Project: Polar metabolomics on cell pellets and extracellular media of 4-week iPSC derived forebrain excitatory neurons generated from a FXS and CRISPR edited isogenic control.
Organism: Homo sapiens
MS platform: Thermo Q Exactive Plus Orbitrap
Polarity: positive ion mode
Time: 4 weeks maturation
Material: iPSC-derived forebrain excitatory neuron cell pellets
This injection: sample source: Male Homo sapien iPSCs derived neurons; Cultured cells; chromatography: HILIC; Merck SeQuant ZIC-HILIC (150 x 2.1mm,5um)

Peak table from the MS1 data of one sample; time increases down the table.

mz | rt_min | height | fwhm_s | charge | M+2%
122.060 | 13.22 | 4.0e4 | 59 | - | -
137.107 | 13.25 | 4.7e4 | 38 | - | -
194.154 | 13.25 | 4.2e4 | 17 | - | -
121.101 | 13.25 | 3.8e4 | 20 | - | -
74.061 | 13.27 | 6.2e5 | 10 | - | -
186.124 | 13.27 | 5.7e4 | 75 | - | -
209.165 | 13.27 | 4.5e4 | 9 | - | -
121.076 | 13.27 | 4.0e4 | 25 | - | -
185.165 | 13.27 | 3.9e4 | 13 | - | -
240.143 | 13.27 | 3.8e4 | 16 | - | -
163.087 | 13.27 | 3.4e4 | 19 | - | -
153.091 | 13.30 | 4.3e4 | 16 | - | -
195.113 | 13.30 | 4.1e4 | 14 | - | -
203.184 | 13.30 | 3.4e4 | 26 | - | -
150.027 | 13.32 | 4.9e4 | 54 | - | -
280.169 | 13.32 | 4.4e4 | 14 | - | -
171.077 | 13.32 | 3.6e4 | 28 | - | -
112.087 | 13.34 | 6.9e5 | 23 | 1 | -
82.014 | 13.34 | 7.5e4 | 212 | - | -
75.094 | 13.34 | 5.5e4 | 190 | - | -
192.138 | 13.34 | 5.4e4 | 62 | - | -
389.345 | 13.34 | 5.3e4 | 48 | - | -
301.932 | 13.34 | 3.8e4 | 14 | - | -
105.074 | 13.34 | 3.6e4 | 9 | - | -
238.898 | 13.37 | 3.7e4 | 10 | - | -
232.181 | 13.37 | 3.7e4 | 16 | - | -
86.084 | 13.37 | 3.1e4 | 13 | - | -
175.090 | 13.37 | 3.0e4 | 16 | - | -
117.139 | 13.39 | 5.6e4 | 20 | - | -
212.106 | 13.39 | 3.5e4 | 17 | - | -
213.094 | 13.39 | 3.4e4 | 17 | - | -
139.098 | 13.42 | 5.5e4 | 14 | - | -
244.033 | 13.42 | 5.2e4 | 33 | - | -
112.040 | 13.42 | 4.6e4 | 26 | - | -
300.984 | 13.42 | 4.2e4 | 17 | - | -
126.075 | 13.42 | 3.9e4 | 36 | - | -
303.921 | 13.44 | 5.8e4 | 93 | - | -
167.093 | 13.44 | 5.4e4 | 38 | - | -
111.075 | 13.44 | 5.3e4 | 33 | - | -
198.128 | 13.44 | 4.9e4 | 142 | - | -
167.154 | 13.44 | 4.6e4 | 54 | - | -
172.146 | 13.44 | 4.3e4 | 68 | - | -
164.093 | 13.44 | 4.3e4 | 13 | - | -
173.092 | 13.44 | 3.6e4 | 17 | - | -
211.108 | 13.44 | 3.3e4 | 22 | - | -
392.287 | 13.44 | 3.0e4 | 14 | - | -
118.087 | 13.46 | 7.8e5 | 20 | - | -
201.973 | 13.46 | 1.7e5 | 175 | - | -
217.950 | 13.46 | 1.0e5 | 160 | - | -
189.135 | 13.46 | 7.8e4 | 14 | - | -
166.123 | 13.46 | 5.3e4 | 70 | - | -
281.164 | 13.46 | 4.2e4 | 19 | - | -
254.175 | 13.46 | 3.5e4 | 10 | - | -
242.907 | 13.49 | 1.1e5 | 187 | - | -
105.045 | 13.49 | 5.7e4 | 180 | - | -
187.144 | 13.49 | 4.9e4 | 45 | - | -
302.966 | 13.49 | 4.4e4 | 41 | - | -
219.983 | 13.49 | 3.2e4 | 13 | - | -
142.098 | 13.51 | 4.6e4 | 51 | - | -
429.279 | 13.51 | 3.8e4 | 16 | - | -
160.116 | 13.51 | 3.5e4 | 23 | - | -
223.955 | 13.54 | 1.7e5 | 202 | - | -
242.999 | 13.54 | 8.5e4 | 117 | - | -
314.269 | 13.54 | 4.9e4 | 65 | - | -
340.268 | 13.54 | 4.5e4 | 30 | - | -
143.118 | 13.54 | 4.4e4 | 36 | - | -
202.886 | 13.54 | 4.0e4 | 17 | - | -
158.922 | 13.56 | 6.2e4 | 176 | - | -
106.053 | 13.56 | 4.8e4 | 14 | - | -
177.113 | 13.56 | 4.0e4 | 19 | - | -
180.904 | 13.59 | 9.7e4 | 167 | - | -
209.165 | 13.59 | 3.7e4 | 38 | - | -
199.015 | 13.59 | 3.5e4 | 13 | - | -
313.176 | 13.61 | 5.0e4 | 48 | - | -
454.869 | 13.61 | 4.3e4 | 27 | - | -
192.175 | 13.61 | 4.2e4 | 9 | - | -
164.093 | 13.61 | 3.8e4 | 6 | - | -
135.117 | 13.61 | 3.5e4 | 16 | - | -
155.093 | 13.61 | 3.3e4 | 17 | - | -
174.149 | 13.63 | 5.1e4 | 35 | - | -
88.074 | 13.63 | 4.7e4 | 45 | - | -
200.128 | 13.63 | 4.3e4 | 68 | - | -
268.104 | 13.63 | 4.0e4 | 23 | - | -
160.901 | 13.63 | 3.3e4 | 7 | - | -
132.121 | 13.66 | 4.5e4 | 20 | - | -
358.234 | 13.66 | 3.6e4 | 35 | - | -
213.094 | 13.66 | 3.6e4 | 28 | - | -
240.143 | 13.66 | 3.0e4 | 15 | - | -
183.102 | 13.68 | 4.1e4 | 20 | - | -
113.104 | 13.68 | 3.1e4 | 13 | - | -
178.059 | 13.71 | 5.6e4 | 51 | - | -
340.884 | 13.71 | 5.5e4 | 78 | - | -
168.113 | 13.71 | 5.0e4 | 93 | - | -
272.186 | 13.71 | 4.8e4 | 109 | - | -
127.123 | 13.71 | 4.0e4 | 22 | - | -
136.112 | 13.71 | 3.2e4 | 10 | - | -
71.069 | 13.73 | 4.5e4 | 28 | - | -
96.064 | 13.73 | 4.0e4 | 23 | - | -
118.087 | 13.75 | 8.0e5 | 9 | - | -
354.036 | 13.75 | 3.7e4 | 13 | - | -
